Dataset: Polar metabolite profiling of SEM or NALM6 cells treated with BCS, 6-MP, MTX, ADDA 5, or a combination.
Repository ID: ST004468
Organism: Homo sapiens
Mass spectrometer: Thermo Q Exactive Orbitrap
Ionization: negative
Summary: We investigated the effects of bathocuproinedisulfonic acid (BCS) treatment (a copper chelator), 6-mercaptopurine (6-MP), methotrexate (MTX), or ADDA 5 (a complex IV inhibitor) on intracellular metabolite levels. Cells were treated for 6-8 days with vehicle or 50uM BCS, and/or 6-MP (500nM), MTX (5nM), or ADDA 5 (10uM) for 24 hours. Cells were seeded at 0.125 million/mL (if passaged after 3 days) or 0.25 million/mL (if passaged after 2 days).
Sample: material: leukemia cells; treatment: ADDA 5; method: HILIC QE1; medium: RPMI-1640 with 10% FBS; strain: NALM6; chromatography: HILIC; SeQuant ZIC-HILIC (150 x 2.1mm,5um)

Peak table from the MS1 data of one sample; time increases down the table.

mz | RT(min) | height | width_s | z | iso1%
461.039 | 7.44 | 5.0e5 | 4 | - | -
110.991 | 7.44 | 5.0e5 | 11 | - | -
301.038 | 7.44 | 4.5e5 | 4 | - | -
331.012 | 7.44 | 4.4e5 | 4 | - | -
231.051 | 7.44 | 4.3e5 | 4 | - | -
293.052 | 7.44 | 4.2e5 | 4 | - | -
101.025 | 7.47 | 1.9e6 | 10 | - | -
138.020 | 7.52 | 4.2e6 | 18 | - | -
213.982 | 7.52 | 3.7e6 | 19 | - | -
307.048 | 7.52 | 2.8e6 | 4 | - | -
175.025 | 7.52 | 2.8e6 | 6 | - | -
140.983 | 7.52 | 1.2e6 | 18 | - | -
124.988 | 7.52 | 9.7e5 | 10 | - | -
145.003 | 7.52 | 9.5e5 | 13 | - | -
229.977 | 7.52 | 9.0e5 | 5 | - | -
350.042 | 7.52 | 7.9e5 | 4 | - | -
152.989 | 7.52 | 7.8e5 | 14 | - | -
381.049 | 7.52 | 6.5e5 | 4 | - | -
367.033 | 7.52 | 5.1e5 | 5 | - | -
352.042 | 7.52 | 4.9e5 | 5 | - | -
275.014 | 7.52 | 4.9e5 | 5 | - | -
322.981 | 7.52 | 4.8e5 | 6 | - | -
245.972 | 7.52 | 4.8e5 | 5 | - | -
168.984 | 7.52 | 4.4e5 | 10 | - | -
142.981 | 7.52 | 4.3e5 | 13 | - | -
289.003 | 7.52 | 4.2e5 | 4 | - | -
391.033 | 7.55 | 6.0e6 | 4 | 1 | 17
337.042 | 7.55 | 4.0e6 | 4 | - | -
242.080 | 7.55 | 2.9e6 | 4 | - | -
226.997 | 7.55 | 2.1e6 | 3 | - | -
145.005 | 7.55 | 2.1e6 | 10 | - | -
402.118 | 7.55 | 1.9e6 | 4 | 1 | 10
116.007 | 7.55 | 1.9e6 | 13 | - | -
390.037 | 7.55 | 1.7e6 | 3 | - | -
366.971 | 7.55 | 1.3e6 | 5 | - | -
277.057 | 7.55 | 1.2e6 | 5 | - | -
283.988 | 7.55 | 1.1e6 | 3 | - | -
337.058 | 7.55 | 1.1e6 | 5 | - | -
323.063 | 7.55 | 9.9e5 | 5 | - | -
249.026 | 7.55 | 9.5e5 | 4 | 1 | 17
506.982 | 7.55 | 8.2e5 | 3 | - | -
231.051 | 7.55 | 7.4e5 | 3 | - | -
439.149 | 7.55 | 6.8e5 | 5 | - | -
235.046 | 7.55 | 6.7e5 | 5 | - | -
228.994 | 7.55 | 5.9e5 | 4 | - | -
305.052 | 7.55 | 5.5e5 | 5 | - | -
226.013 | 7.55 | 5.5e5 | 3 | - | -
331.072 | 7.55 | 5.2e5 | 5 | - | -
275.041 | 7.55 | 4.7e5 | 4 | - | -
308.099 | 7.55 | 4.4e5 | 6 | - | -
260.993 | 7.55 | 4.1e5 | 5 | - | -
322.981 | 7.60 | 4.6e5 | 5 | - | -
391.033 | 7.63 | 6.3e6 | 4 | - | -
242.080 | 7.63 | 5.3e6 | 3 | 1 | 10
306.986 | 7.63 | 4.9e6 | 5 | - | -
231.063 | 7.63 | 4.8e6 | 3 | 1 | 7
88.988 | 7.63 | 1.9e6 | 11 | - | -
390.037 | 7.63 | 1.6e6 | 3 | - | -
335.017 | 7.63 | 1.5e6 | 3 | 1 | 14
231.051 | 7.63 | 1.5e6 | 6 | 1 | 11
331.072 | 7.63 | 1.3e6 | 5 | - | -
89.025 | 7.63 | 1.2e6 | 6 | - | -
142.015 | 7.63 | 1.2e6 | 6 | - | -
247.046 | 7.63 | 1.1e6 | 3 | - | -
141.031 | 7.63 | 9.8e5 | 5 | - | -
125.024 | 7.63 | 8.9e5 | 5 | - | -
130.981 | 7.63 | 8.7e5 | 5 | - | -
229.977 | 7.63 | 7.2e5 | 3 | - | -
198.005 | 7.63 | 6.3e5 | 5 | - | -
439.150 | 7.63 | 6.3e5 | 4 | - | -
130.051 | 7.63 | 6.2e5 | 5 | - | -
139.999 | 7.63 | 5.9e5 | 10 | - | -
423.090 | 7.63 | 5.8e5 | 3 | - | -
245.031 | 7.63 | 5.3e5 | 5 | - | -
405.068 | 7.63 | 5.2e5 | 5 | - | -
293.076 | 7.63 | 5.1e5 | 3 | - | -
448.123 | 7.63 | 5.0e5 | 5 | - | -
236.998 | 7.63 | 4.9e5 | 5 | - | -
147.030 | 7.65 | 6.6e6 | 13 | - | -
99.009 | 7.65 | 6.3e6 | 5 | - | -
226.997 | 7.65 | 6.1e6 | 5 | - | -
71.014 | 7.65 | 5.2e6 | 5 | - | -
305.016 | 7.65 | 2.1e6 | 5 | 1 | 13
341.975 | 7.65 | 1.9e6 | 4 | 1 | 16
117.019 | 7.65 | 1.8e6 | 5 | - | -
307.031 | 7.65 | 1.2e6 | 4 | - | -
312.066 | 7.65 | 1.0e6 | 5 | - | -
309.047 | 7.65 | 9.6e5 | 6 | 1 | 25
226.013 | 7.65 | 8.5e5 | 5 | - | -
72.993 | 7.65 | 6.1e5 | 8 | - | -
355.052 | 7.65 | 5.8e5 | 5 | - | -
384.051 | 7.65 | 5.5e5 | 5 | - | -
366.971 | 7.71 | 1.3e6 | 6 | - | -
195.811 | 7.74 | 7.1e6 | 5 | - | -
242.080 | 7.74 | 6.4e6 | 4 | 1 | 6
145.009 | 7.74 | 5.9e6 | 5 | - | -
160.842 | 7.74 | 5.3e6 | 5 | - | -
371.020 | 7.74 | 5.0e6 | 3 | 1 | 11
183.007 | 7.74 | 4.7e6 | 6 | - | -
353.054 | 7.74 | 4.5e6 | 3 | 1 | 10
199.805 | 7.74 | 4.2e6 | 5 | - | -
292.073 | 7.74 | 3.8e6 | 4 | - | -
265.057 | 7.74 | 3.7e6 | 3 | - | -
383.048 | 7.74 | 3.7e6 | 10 | - | -
208.986 | 7.74 | 3.4e6 | 8 | - | -
141.031 | 7.74 | 3.0e6 | 5 | - | -
365.993 | 7.74 | 2.7e6 | 3 | 1 | 13
195.051 | 7.74 | 2.7e6 | 5 | - | -
337.058 | 7.74 | 2.6e6 | 3 | 1 | 16
214.997 | 7.74 | 2.4e6 | 6 | - | -
145.022 | 7.74 | 2.3e6 | 5 | - | -
319.048 | 7.74 | 2.2e6 | 3 | - | -
116.007 | 7.74 | 2.1e6 | 5 | - | -
215.057 | 7.74 | 2.1e6 | 5 | - | -
562.954 | 7.74 | 2.0e6 | 3 | 1 | 39
125.024 | 7.74 | 2.0e6 | 5 | - | -
335.044 | 7.74 | 1.9e6 | 3 | 1 | 27
185.004 | 7.74 | 1.9e6 | 6 | - | -
85.030 | 7.74 | 1.8e6 | 6 | - | -
111.009 | 7.74 | 1.8e6 | 8 | - | -
506.982 | 7.74 | 1.7e6 | 4 | 1 | 20
130.023 | 7.74 | 1.7e6 | 5 | - | -
309.064 | 7.74 | 1.7e6 | 3 | - | -
305.052 | 7.74 | 1.5e6 | 3 | 1 | 19
323.062 | 7.74 | 1.5e6 | 4 | - | -
123.999 | 7.74 | 1.5e6 | 6 | - | -
152.996 | 7.74 | 1.5e6 | 6 | - | -
215.033 | 7.74 | 1.4e6 | 5 | - | -
144.968 | 7.74 | 1.4e6 | 5 | - | -
233.067 | 7.74 | 1.4e6 | 3 | - | -
294.070 | 7.74 | 1.4e6 | 4 | - | -
379.033 | 7.74 | 1.3e6 | 3 | - | -
382.966 | 7.74 | 1.3e6 | 4 | 1 | 23
277.057 | 7.74 | 1.3e6 | 4 | - | -
283.988 | 7.74 | 1.2e6 | 3 | - | -
371.047 | 7.74 | 1.1e6 | 3 | - | -
216.993 | 7.74 | 1.1e6 | 5 | - | -
106.996 | 7.74 | 1.1e6 | 6 | - | -
247.046 | 7.74 | 1.1e6 | 4 | 1 | 2
226.013 | 7.74 | 1.1e6 | 3 | - | -
261.062 | 7.74 | 1.0e6 | 3 | 1 | 23
263.041 | 7.74 | 9.8e5 | 3 | - | -
155.035 | 7.74 | 9.7e5 | 5 | - | -
341.975 | 7.74 | 9.5e5 | 3 | - | -
334.047 | 7.74 | 9.5e5 | 5 | - | -
222.992 | 7.74 | 9.2e5 | 3 | - | -
112.988 | 7.74 | 9.0e5 | 6 | - | -
155.993 | 7.74 | 8.9e5 | 5 | - | -
222.999 | 7.74 | 8.8e5 | 3 | - | -
484.020 | 7.74 | 8.8e5 | 3 | 1 | 18
139.985 | 7.74 | 8.6e5 | 6 | - | -
349.998 | 7.74 | 8.5e5 | 3 | - | -
336.063 | 7.74 | 8.4e5 | 3 | - | -
357.069 | 7.74 | 8.4e5 | 4 | - | -
309.047 | 7.74 | 8.2e5 | 4 | - | -
235.046 | 7.74 | 8.2e5 | 3 | - | -
352.057 | 7.74 | 8.1e5 | 3 | - | -
405.068 | 7.74 | 7.7e5 | 4 | 1 | 14
392.037 | 7.74 | 7.6e5 | 3 | - | -
124.988 | 7.74 | 7.5e5 | 5 | - | -
362.994 | 7.74 | 7.4e5 | 3 | - | -
276.988 | 7.74 | 7.2e5 | 3 | - | -
275.041 | 7.74 | 7.2e5 | 3 | 1 | 2
141.020 | 7.74 | 7.1e5 | 6 | - | -
206.031 | 7.74 | 7.0e5 | 6 | - | -
586.993 | 7.74 | 6.9e5 | 6 | - | -
335.063 | 7.74 | 6.8e5 | 3 | - | -
170.010 | 7.74 | 6.8e5 | 8 | - | -
269.880 | 7.74 | 6.5e5 | 3 | - | -
321.081 | 7.74 | 6.2e5 | 3 | - | -
293.052 | 7.74 | 6.1e5 | 5 | - | -
259.985 | 7.74 | 5.8e5 | 3 | - | -
276.073 | 7.74 | 5.7e5 | 3 | - | -
383.065 | 7.74 | 5.7e5 | 3 | - | -
130.051 | 7.74 | 5.6e5 | 6 | - | -
162.041 | 7.74 | 5.5e5 | 5 | - | -
375.086 | 7.74 | 5.5e5 | 3 | - | -
237.062 | 7.74 | 5.5e5 | 4 | - | -
249.026 | 7.74 | 5.5e5 | 4 | - | -
345.068 | 7.74 | 5.5e5 | 4 | - | -
409.099 | 7.74 | 5.4e5 | 4 | - | -
286.003 | 7.74 | 5.1e5 | 5 | - | -
369.085 | 7.74 | 5.0e5 | 4 | - | -
119.035 | 7.74 | 5.0e5 | 5 | - | -
245.972 | 7.74 | 5.0e5 | 3 | - | -
391.090 | 7.74 | 4.5e5 | 4 | 1 | 3
284.042 | 7.74 | 4.5e5 | 4 | - | -
91.728 | 7.74 | 4.4e5 | 11 | - | -
318.052 | 7.74 | 4.4e5 | 4 | - | -
378.037 | 7.74 | 4.3e5 | 4 | - | -
154.981 | 7.74 | 4.3e5 | 5 | - | -
117.008 | 7.74 | 4.3e5 | 5 | - | -
202.036 | 7.74 | 4.3e5 | 5 | - | -
271.876 | 7.74 | 4.2e5 | 4 | - | -
169.008 | 7.74 | 4.2e5 | 5 | - | -
262.057 | 7.74 | 4.1e5 | 4 | - | -
226.997 | 7.79 | 3.4e6 | 6 | - | -
228.994 | 7.79 | 1.1e6 | 6 | - | -
165.049 | 7.79 | 8.4e5 | 6 | - | -
226.013 | 7.79 | 5.0e5 | 4 | - | -
439.091 | 7.86 | 5.1e5 | 11 | 1 | 15
168.013 | 7.92 | 5.6e6 | 6 | - | -
226.997 | 7.92 | 4.6e6 | 4 | 1 | 6
265.057 | 7.92 | 3.8e6 | 4 | 1 | 10
306.986 | 7.92 | 3.6e6 | 3 | - | -
183.007 | 7.92 | 1.2e6 | 6 | - | -
255.993 | 7.92 | 1.2e6 | 5 | 1 | 11
343.042 | 7.92 | 9.0e5 | 9 | 1 | 16
346.057 | 7.92 | 7.2e5 | 15 | - | -
226.013 | 7.92 | 4.7e5 | 5 | - | -
229.977 | 7.92 | 4.4e5 | 4 | - | -
698.080 | 8.00 | 6.9e5 | 13 | 1 | 24
306.986 | 8.00 | 5.0e6 | 3 | - | -
257.982 | 8.00 | 4.8e6 | 5 | - | -
226.997 | 8.00 | 4.8e6 | 4 | 1 | 6
383.986 | 8.00 | 4.0e6 | 9 | 1 | 14
245.031 | 8.00 | 3.8e6 | 4 | - | -
540.055 | 8.00 | 2.2e6 | 4 | 1 | 21
435.079 | 8.00 | 2.2e6 | 9 | 1 | 15
662.104 | 8.00 | 2.0e6 | 9 | 1 | 24
337.042 | 8.00 | 1.5e6 | 5 | 1 | 15
335.063 | 8.00 | 1.4e6 | 10 | - | -
335.017 | 8.00 | 1.3e6 | 5 | - | -
261.062 | 8.00 | 1.0e6 | 5 | 1 | 13
366.971 | 8.00 | 9.6e5 | 3 | - | -
307.048 | 8.00 | 9.0e5 | 11 | - | -
320.063 | 8.00 | 8.7e5 | 16 | - | -
364.992 | 8.00 | 7.7e5 | 3 | - | -
255.233 | 8.00 | 7.2e5 | 3 | - | -
255.993 | 8.00 | 7.2e5 | 4 | - | -
333.028 | 8.00 | 6.5e5 | 5 | 1 | 6
229.977 | 8.00 | 6.1e5 | 4 | - | -
292.068 | 8.00 | 6.0e5 | 5 | - | -
266.089 | 8.00 | 5.3e5 | 5 | - | -
461.013 | 8.00 | 5.1e5 | 10 | 1 | 26
235.046 | 8.00 | 5.0e5 | 5 | - | -
351.495 | 8.00 | 4.4e5 | 5 | - | -
226.013 | 8.00 | 4.2e5 | 5 | - | -
306.986 | 8.09 | 6.9e6 | 5 | 1 | 13
245.031 | 8.09 | 5.0e6 | 4 | 1 | 10
151.004 | 8.09 | 3.9e6 | 5 | - | -
226.997 | 8.09 | 3.2e6 | 4 | - | -
154.015 | 8.09 | 2.6e6 | 19 | - | -
383.986 | 8.09 | 2.5e6 | 4 | - | -
163.025 | 8.09 | 2.5e6 | 16 | - | -
331.073 | 8.09 | 2.0e6 | 5 | - | -
391.033 | 8.09 | 1.9e6 | 6 | - | -
317.033 | 8.09 | 1.7e6 | 5 | 1 | 9
349.059 | 8.09 | 1.6e6 | 8 | 1 | 8
103.004 | 8.09 | 1.4e6 | 18 | - | -
371.020 | 8.09 | 1.2e6 | 4 | - | -
281.471 | 8.09 | 1.1e6 | 5 | - | -
278.999 | 8.09 | 1.1e6 | 5 | - | -
228.994 | 8.09 | 9.8e5 | 4 | - | -
364.992 | 8.09 | 8.5e5 | 6 | - | -
247.046 | 8.09 | 7.6e5 | 6 | - | -
345.028 | 8.09 | 7.1e5 | 5 | - | -
263.041 | 8.09 | 6.9e5 | 5 | - | -
426.938 | 8.09 | 6.8e5 | 6 | - | -
123.009 | 8.09 | 6.7e5 | 6 | - | -
249.026 | 8.09 | 6.3e5 | 5 | - | -
361.023 | 8.09 | 6.3e5 | 5 | - | -
347.043 | 8.09 | 5.0e5 | 6 | 1 | 4
334.077 | 8.09 | 4.7e5 | 6 | - | -
232.984 | 8.09 | 4.6e5 | 6 | - | -
409.045 | 8.09 | 4.5e5 | 10 | - | -
233.067 | 8.09 | 4.4e5 | 5 | - | -
275.041 | 8.09 | 4.4e5 | 5 | - | -
300.040 | 8.11 | 7.0e6 | 5 | 1 | 7
257.982 | 8.11 | 6.4e6 | 4 | 1 | 10
563.949 | 8.11 | 5.8e6 | 5 | 1 | 20
105.019 | 8.11 | 5.5e6 | 13 | - | -
119.035 | 8.11 | 5.4e6 | 6 | - | -
374.042 | 8.11 | 5.0e6 | 4 | - | -
607.939 | 8.11 | 4.3e6 | 3 | - | -
358.047 | 8.11 | 4.1e6 | 3 | - | -
71.014 | 8.11 | 3.5e6 | 11 | - | -
89.025 | 8.11 | 2.7e6 | 6 | - | -
88.988 | 8.11 | 2.3e6 | 16 | - | -
117.019 | 8.11 | 2.1e6 | 6 | - | -
393.049 | 8.11 | 2.1e6 | 5 | 1 | 14
385.063 | 8.11 | 2.0e6 | 6 | - | -
106.996 | 8.11 | 1.9e6 | 6 | - | -
83.014 | 8.11 | 1.4e6 | 11 | - | -
130.015 | 8.11 | 1.4e6 | 18 | - | -
363.039 | 8.11 | 1.4e6 | 6 | 1 | 11
389.034 | 8.11 | 1.2e6 | 5 | - | -
152.989 | 8.11 | 1.2e6 | 5 | - | -
231.062 | 8.11 | 1.1e6 | 5 | - | -
379.052 | 8.11 | 1.0e6 | 3 | - | -
266.089 | 8.11 | 1.0e6 | 4 | - | -
126.020 | 8.11 | 1.0e6 | 6 | - | -
382.966 | 8.11 | 9.7e5 | 6 | - | -
137.036 | 8.11 | 9.6e5 | 19 | - | -
320.965 | 8.11 | 9.4e5 | 4 | - | -
277.057 | 8.11 | 9.4e5 | 6 | - | -
136.040 | 8.11 | 8.7e5 | 19 | - | -
387.039 | 8.11 | 8.4e5 | 5 | - | -
559.972 | 8.11 | 8.0e5 | 5 | - | -
505.003 | 8.11 | 7.7e5 | 6 | - | -
390.037 | 8.11 | 7.7e5 | 6 | - | -
305.052 | 8.11 | 7.5e5 | 5 | - | -
429.049 | 8.11 | 7.5e5 | 5 | - | -
235.046 | 8.11 | 7.4e5 | 5 | - | -
449.075 | 8.11 | 6.4e5 | 6 | 1 | 6
233.030 | 8.11 | 6.4e5 | 5 | - | -
392.053 | 8.11 | 6.3e5 | 4 | - | -
323.063 | 8.11 | 6.3e5 | 6 | - | -
166.015 | 8.11 | 5.9e5 | 6 | - | -
393.080 | 8.11 | 5.9e5 | 5 | 1 | 6
229.036 | 8.11 | 5.8e5 | 5 | - | -
275.014 | 8.11 | 5.7e5 | 5 | - | -
271.005 | 8.11 | 5.3e5 | 6 | - | -
350.976 | 8.11 | 5.0e5 | 6 | - | -
428.053 | 8.11 | 5.0e5 | 5 | - | -
247.094 | 8.11 | 4.9e5 | 5 | - | -
276.988 | 8.11 | 4.9e5 | 6 | - | -
343.077 | 8.11 | 4.7e5 | 6 | - | -
403.969 | 8.11 | 4.6e5 | 3 | - | -
333.047 | 8.11 | 4.4e5 | 4 | - | -
274.972 | 8.11 | 4.4e5 | 5 | - | -
390.049 | 8.11 | 4.3e5 | 6 | 1 | 34
522.089 | 8.11 | 4.3e5 | 5 | - | -
335.952 | 8.11 | 4.2e5 | 6 | - | -
352.955 | 8.11 | 4.1e5 | 6 | - | -
300.040 | 8.19 | 6.3e6 | 4 | - | -
257.982 | 8.19 | 4.6e6 | 5 | 1 | 17
175.012 | 8.19 | 4.5e6 | 8 | - | -
182.010 | 8.19 | 4.3e6 | 13 | - | -
198.990 | 8.19 | 2.9e6 | 14 | - | -
169.992 | 8.19 | 2.7e6 | 19 | - | -
322.022 | 8.19 | 2.5e6 | 5 | - | -
245.031 | 8.19 | 2.3e6 | 4 | - | -
331.073 | 8.19 | 1.8e6 | 8 | - | -
88.004 | 8.19 | 1.6e6 | 16 | - | -
110.025 | 8.19 | 1.5e6 | 13 | - | -
255.233 | 8.19 | 1.2e6 | 4 | - | -
229.977 | 8.19 | 1.1e6 | 11 | - | -
307.989 | 8.19 | 1.0e6 | 5 | - | -
266.089 | 8.19 | 9.8e5 | 5 | - | -
127.051 | 8.19 | 7.8e5 | 6 | - | -
275.041 | 8.19 | 7.7e5 | 5 | - | -
197.003 | 8.19 | 7.7e5 | 6 | - | -
85.005 | 8.19 | 7.3e5 | 13 | - | -
339.058 | 8.19 | 6.9e5 | 5 | - | -
409.009 | 8.19 | 6.8e5 | 5 | - | -
142.014 | 8.19 | 6.6e5 | 13 | - | -
91.728 | 8.19 | 6.3e5 | 8 | - | -
302.036 | 8.19 | 5.7e5 | 5 | - | -
350.976 | 8.19 | 5.6e5 | 5 | - | -
382.063 | 8.19 | 5.5e5 | 5 | - | -
265.021 | 8.19 | 5.4e5 | 5 | - | -
405.069 | 8.19 | 5.3e5 | 5 | - | -
276.988 | 8.19 | 5.2e5 | 5 | - | -
287.041 | 8.19 | 5.1e5 | 5 | - | -
366.068 | 8.19 | 5.1e5 | 5 | - | -
571.054 | 8.19 | 4.8e5 | 5 | - | -
322.981 | 8.19 | 4.4e5 | 5 | - | -
358.047 | 8.22 | 5.9e6 | 5 | - | -
353.993 | 8.22 | 3.0e6 | 4 | 1 | 9
303.466 | 8.22 | 2.7e6 | 11 | - | -
123.999 | 8.22 | 2.0e6 | 13 | - | -
389.014 | 8.22 | 1.5e6 | 5 | 1 | 23
233.031 | 8.22 | 1.0e6 | 5 | - | -
409.099 | 8.22 | 1.0e6 | 5 | - | -
609.936 | 8.22 | 9.5e5 | 4 | - | -
261.062 | 8.22 | 9.1e5 | 5 | - | -
122.025 | 8.22 | 8.9e5 | 14 | - | -
237.481 | 8.22 | 6.6e5 | 5 | - | -
320.063 | 8.22 | 6.5e5 | 5 | - | -
229.036 | 8.22 | 6.1e5 | 5 | - | -
403.968 | 8.22 | 5.3e5 | 4 | - | -
595.921 | 8.22 | 5.3e5 | 4 | - | -
357.027 | 8.22 | 4.6e5 | 4 | - | -
131.035 | 8.25 | 3.1e6 | 6 | - | -
75.009 | 8.25 | 2.1e6 | 16 | - | -
260.993 | 8.25 | 1.1e6 | 4 | - | -
99.009 | 8.27 | 6.5e6 | 11 | - | -
111.009 | 8.27 | 6.0e6 | 11 | - | -
174.964 | 8.27 | 5.6e6 | 6 | - | -
306.986 | 8.27 | 5.5e6 | 3 | - | -
105.019 | 8.27 | 5.1e6 | 6 | - | -
375.038 | 8.27 | 4.2e6 | 6 | - | -
353.993 | 8.27 | 3.2e6 | 3 | - | -
106.996 | 8.27 | 2.4e6 | 13 | - | -
253.002 | 8.27 | 2.0e6 | 13 | - | -
157.014 | 8.27 | 1.9e6 | 11 | - | -
231.062 | 8.27 | 1.6e6 | 4 | - | -
608.942 | 8.27 | 1.5e6 | 6 | - | -
406.009 | 8.27 | 1.4e6 | 13 | 1 | 19
80.965 | 8.27 | 1.4e6 | 8 | - | -
389.014 | 8.27 | 1.2e6 | 8 | - | -
366.971 | 8.27 | 9.6e5 | 6 | - | -
391.033 | 8.27 | 6.8e5 | 8 | 1 | 30
363.038 | 8.27 | 6.3e5 | 8 | - | -
235.046 | 8.27 | 5.7e5 | 8 | - | -
382.965 | 8.27 | 5.2e5 | 5 | - | -
309.916 | 8.27 | 4.9e5 | 4 | - | -
226.996 | 8.27 | 4.7e5 | 5 | - | -
287.042 | 8.27 | 4.4e5 | 5 | - | -
